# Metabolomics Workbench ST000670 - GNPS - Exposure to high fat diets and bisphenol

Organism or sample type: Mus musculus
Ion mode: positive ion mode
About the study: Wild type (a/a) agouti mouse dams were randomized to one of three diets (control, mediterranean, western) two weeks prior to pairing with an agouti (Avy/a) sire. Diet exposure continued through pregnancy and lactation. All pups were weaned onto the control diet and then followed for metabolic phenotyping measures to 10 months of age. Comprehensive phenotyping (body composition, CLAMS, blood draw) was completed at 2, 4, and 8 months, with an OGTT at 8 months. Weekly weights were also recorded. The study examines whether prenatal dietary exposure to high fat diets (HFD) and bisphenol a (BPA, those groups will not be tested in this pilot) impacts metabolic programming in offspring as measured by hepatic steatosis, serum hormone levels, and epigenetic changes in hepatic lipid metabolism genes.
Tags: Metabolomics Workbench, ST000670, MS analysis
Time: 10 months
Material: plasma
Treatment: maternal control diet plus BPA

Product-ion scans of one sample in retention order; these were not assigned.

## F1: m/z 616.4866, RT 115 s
89.0598 <2> / 133.0850 <8> / 134.0887 <2> / 135.0897 <1> / 177.1113 <5> / 178.1145 <2> / 179.1157 <1> / 221.1363 <1> / 222.1411 <1> / 265.1636 <1> / 283.1756 <1> / 309.1913 <1> / 327.2002 <1> / 371.2286 <1> / 372.2316 <1> / 373.2335 <1> / 415.2534 <23> / 416.2558 <11> / 417.2590 <14> / 433.2952 <1> / 498.1503 <1> / 557.1625 <12> / 558.1637 <1> / 597.4536 <2> / 599.4630 <2> / 612.5217 <1> / 614.1974 <1> / 614.4837 <50> / 616.4885 <100>

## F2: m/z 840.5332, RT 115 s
104.1076 <1> / 376.3197 <3> / 415.2533 <4> / 416.2578 <8> / 417.2604 <13> / 433.2939 <1> / 445.2050 <2> / 475.2185 <2> / 498.1494 <4> / 501.2303 <2> / 504.2782 <4> / 532.3331 <2> / 533.3434 <1> / 534.3354 <1> / 544.3382 <2> / 557.1635 <18> / 557.2780 <2> / 558.1660 <2> / 560.3024 <7> / 599.4538 <4> / 614.4852 <4> / 614.5334 <1> / 615.4828 <2> / 616.1768 <90> / 616.3511 <4> / 616.3820 <2> / 616.4871 <87> / 617.1790 <8> / 674.2230 <1> / 676.2340 <6> / 840.5402 <100>

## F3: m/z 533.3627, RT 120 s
104.1066 <8> / 105.1098 <2> / 133.0854 <2> / 146.9812 <5> / 177.1119 <2> / 327.2007 <16> / 327.2898 <2> / 328.2909 <7> / 430.2411 <1> / 473.2631 <15> / 474.2660 <100> / 509.4019 <3> / 526.4285 <26> / 531.6371 <1>

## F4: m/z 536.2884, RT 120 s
146.9822 <1> / 165.0296 <2> / 183.0388 <3> / 184.0725 <10> / 229.0014 <9> / 327.2857 <2> / 328.2935 <5> / 379.1049 <1> / 430.2421 <2> / 435.1679 <33> / 473.2625 <9> / 474.2657 <62> / 491.2327 <6> / 501.3939 <2> / 532.3368 <2> / 533.3385 <100> / 533.3926 <4> / 536.2897 <6>

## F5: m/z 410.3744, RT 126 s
57.0699 <2> / 59.0621 <69> / 87.0437 <1> / 88.1105 <2> / 101.0587 <1> / 115.0724 <2> / 149.0199 <4> / 151.0753 <2> / 171.1146 <2> / 173.1153 <2> / 231.1607 <2> / 323.2035 <2> / 369.2144 <12> / 375.2684 <1> / 387.2244 <7> / 393.2910 <7> / 410.3733 <100>

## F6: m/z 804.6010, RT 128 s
133.0845 <3> / 177.1106 <2> / 221.1372 <1> / 589.3240 <17> / 591.3555 <12> / 787.5741 <1> / 802.0213 <1> / 804.6009 <100>

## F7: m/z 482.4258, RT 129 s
89.0599 <13> / 133.0853 <22> / 177.1108 <10> / 195.1220 <3> / 221.1357 <1> / 239.1474 <3> / 282.2756 <1> / 283.1747 <100> / 433.1532 <2> / 443.3330 <50> / 465.3777 <29> / 480.8682 <1>

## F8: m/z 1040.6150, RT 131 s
184.0716 <1> / 492.3423 <2> / 508.3751 <3> / 509.3793 <4> / 510.3532 <100> / 531.2718 <4> / 533.2777 <2> / 534.2839 <1> / 553.2545 <22> / 554.2598 <1> / 618.3752 <4> / 630.3757 <17> / 630.4953 <1> / 1040.6210 <17>

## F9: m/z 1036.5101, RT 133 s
119.0847 <4> / 133.0638 <1> / 263.1261 <2> / 307.1158 <2> / 397.1991 <6> / 411.1800 <3> / 489.2142 <2> / 531.2725 <100> / 546.3529 <3> / 547.2659 <4> / 547.3342 <12> / 548.2978 <51> / 548.3522 <3> / 562.3271 <1> / 616.1790 <1> / 743.5477 <1> / 760.5751 <70> / 1036.5038 <38>

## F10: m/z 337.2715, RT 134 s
81.0711 <8> / 119.0972 <4> / 123.1160 <3> / 279.0951 <4> / 314.2067 <6> / 332.2148 <13> / 337.2686 <100>

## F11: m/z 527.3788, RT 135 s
126.0011 <1> / 133.0835 <2> / 184.0726 <25> / 185.0749 <12> / 186.0759 <11> / 187.0777 <4> / 239.1486 <3> / 327.1992 <2> / 328.2912 <3> / 399.3048 <7> / 421.3494 <7> / 438.3741 <7> / 455.1322 <34> / 457.1476 <6> / 493.3449 <5> / 509.3667 <4> / 510.1876 <9> / 510.4046 <1> / 511.1957 <100> / 511.3561 <40> / 527.3797 <83>

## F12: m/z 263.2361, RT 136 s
67.0572 <13> / 81.0680 <5> / 101.0074 <5> / 119.0161 <43> / 133.0306 <6> / 133.0989 <18> / 135.1134 <12> / 147.1185 <13> / 161.0627 <63> / 163.1479 <7> / 179.0357 <31> / 179.0775 <52> / 245.2269 <24> / 263.2369 <100>

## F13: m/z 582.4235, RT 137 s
162.9541 <3> / 184.0711 <35> / 341.3050 <6> / 487.2744 <13> / 503.2505 <23> / 506.3540 <3> / 506.3692 <1> / 524.3682 <97> / 546.3514 <24> / 562.3243 <100> / 562.4005 <1> / 582.4203 <12>

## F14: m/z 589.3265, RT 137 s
59.0620 <18> / 184.0718 <11> / 311.2548 <1> / 341.3024 <1> / 487.2787 <2> / 503.2536 <4> / 506.3541 <2> / 524.3681 <34> / 546.3547 <2> / 562.3251 <12> / 582.2556 <1> / 582.3127 <1> / 582.4196 <2> / 582.4514 <1> / 587.4310 <1> / 589.3246 <100>

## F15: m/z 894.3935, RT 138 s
371.2236 <1> / 415.2512 <13> / 521.1451 <2> / 546.3483 <3> / 557.1658 <1> / 558.1639 <4> / 594.1655 <4> / 611.4602 <1> / 616.1733 <5> / 617.1772 <48> / 618.1757 <3> / 628.4947 <42> / 638.1535 <5> / 656.1641 <42> / 677.1953 <3> / 677.2425 <3> / 677.2837 <1> / 677.4760 <100> / 894.3907 <65>

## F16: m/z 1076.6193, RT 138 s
415.2457 <1> / 487.2755 <7> / 546.3483 <100> / 547.3524 <2> / 594.1631 <2> / 617.1741 <9> / 626.1484 <1> / 628.4947 <8> / 656.1670 <33> / 677.4780 <17> / 894.3939 <32> / 894.5270 <1> / 1076.6136 <31>

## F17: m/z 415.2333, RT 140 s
119.0851 <5> / 135.0815 <2> / 147.0807 <2> / 147.1164 <2> / 159.0197 <1> / 195.0372 <1> / 211.0528 <2> / 215.0877 <3> / 283.1448 <2> / 295.1934 <4> / 301.2090 <4> / 313.2043 <23> / 323.1765 <4> / 327.1410 <5> / 331.2146 <28> / 332.2209 <1> / 333.1579 <1> / 349.2238 <1> / 349.9680 <1> / 355.2104 <1> / 355.2174 <1> / 355.2439 <2> / 373.2242 <4> / 373.2631 <6> / 378.2730 <5> / 378.3534 <1> / 381.9994 <2> / 383.0456 <1> / 383.1976 <100> / 383.3294 <43>

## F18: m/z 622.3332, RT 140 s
104.1069 <3> / 133.0854 <2> / 177.1106 <2> / 184.0729 <1> / 198.9683 <1> / 216.9770 <1> / 221.1388 <1> / 254.9944 <1> / 283.1733 <1> / 327.2025 <1> / 341.2364 <1> / 371.2264 <20> / 447.2145 <2> / 465.2264 <1> / 477.2278 <3> / 503.2442 <2> / 506.2915 <7> / 524.3651 <1> / 525.3655 <1> / 526.3767 <3> / 562.3163 <8> / 563.3094 <1> / 567.4415 <3> / 580.3273 <1> / 584.4705 <54> / 622.3368 <100>

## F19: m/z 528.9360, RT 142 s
104.1080 <1> / 124.9994 <12> / 163.0130 <1> / 166.0620 <2> / 184.0729 <100> / 258.1081 <3> / 311.2969 <1> / 341.3045 <12> / 447.2871 <4> / 506.3598 <22> / 524.3711 <22>

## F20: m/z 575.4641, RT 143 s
184.0718 <44> / 506.3611 <2> / 532.3693 <5> / 533.2860 <10> / 540.4482 <10> / 546.3500 <2> / 548.6422 <2> / 550.3243 <1> / 550.3862 <100> / 557.4570 <1> / 575.4633 <4>

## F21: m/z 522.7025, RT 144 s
104.1067 <8> / 124.9989 <4> / 184.0721 <100> / 258.1087 <3> / 339.2884 <3> / 341.3029 <3> / 477.2231 <4> / 504.3429 <26> / 505.3445 <2> / 506.3583 <6> / 520.6730 <2>

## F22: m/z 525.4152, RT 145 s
60.0828 <2> / 86.0973 <5> / 87.1005 <1> / 104.1077 <23> / 105.1107 <9> / 124.9997 <9> / 166.0616 <2> / 184.0728 <100> / 185.0757 <43> / 258.1094 <4> / 259.1122 <2> / 341.3042 <3> / 342.3079 <10> / 448.2894 <4> / 507.3633 <87> / 523.6967 <8>

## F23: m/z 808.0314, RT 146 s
124.9989 <3> / 184.0727 <23> / 185.0755 <8> / 341.3036 <1> / 342.3072 <3> / 448.2887 <1> / 487.2780 <24> / 488.2794 <1> / 507.3617 <8> / 525.3713 <13> / 546.3509 <100> / 547.3523 <6> / 808.0341 <1>

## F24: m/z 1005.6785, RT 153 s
184.0718 <1> / 503.2535 <5> / 506.3590 <2> / 524.3694 <100> / 562.3250 <28> / 945.5027 <4> / 1005.6851 <39>

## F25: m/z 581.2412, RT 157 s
124.9982 <2> / 184.0725 <31> / 258.1062 <1> / 337.0238 <6> / 367.3172 <2> / 393.0868 <4> / 469.1170 <4> / 473.3021 <2> / 525.1792 <13> / 532.3741 <14> / 533.2787 <1> / 550.3851 <100> / 581.2407 <77>

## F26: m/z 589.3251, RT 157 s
59.0621 <7> / 184.0715 <2> / 239.0450 <1> / 337.0224 <9> / 393.0859 <8> / 413.0433 <2> / 469.1196 <6> / 525.1796 <23> / 532.3737 <6> / 550.3863 <44> / 579.3807 <1> / 579.4207 <1> / 581.2418 <100> / 585.0092 <1> / 589.3286 <25>

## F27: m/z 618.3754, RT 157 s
88.1124 <17> / 119.0867 <5> / 129.0540 <1> / 337.0172 <4> / 393.0819 <8> / 397.0934 <2> / 411.1945 <1> / 469.1040 <10> / 525.1781 <23> / 525.2043 <2> / 531.2790 <12> / 532.3758 <7> / 532.3978 <2> / 550.3837 <43> / 559.1541 <2> / 581.2401 <100> / 581.2921 <3> / 589.3275 <41> / 589.3581 <5> / 589.3698 <3> / 618.3706 <35>

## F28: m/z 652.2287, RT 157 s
147.1155 <1> / 239.0468 <2> / 295.1078 <1> / 337.0221 <26> / 393.0843 <23> / 413.0511 <2> / 469.1165 <15> / 525.1777 <55> / 581.2398 <100> / 635.2908 <1> / 637.3024 <37>

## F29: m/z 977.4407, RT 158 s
581.2393 <1> / 637.3007 <3> / 638.3057 <3> / 639.3099 <2> / 659.2863 <100> / 660.2878 <15> / 661.2914 <2> / 695.3552 <29> / 977.4362 <16>

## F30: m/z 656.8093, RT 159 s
337.0225 <2> / 338.0252 <1> / 339.0261 <1> / 393.0846 <1> / 394.0882 <2> / 395.0885 <1> / 471.1191 <1> / 525.1785 <2> / 526.1811 <3> / 527.1821 <9> / 528.1859 <1> / 531.2734 <11> / 581.2397 <10> / 582.2423 <9> / 583.2469 <39> / 584.2495 <7> / 637.3032 <35> / 638.3054 <6> / 639.3091 <100> / 640.3123 <27> / 654.3271 <5> / 656.8087 <1>
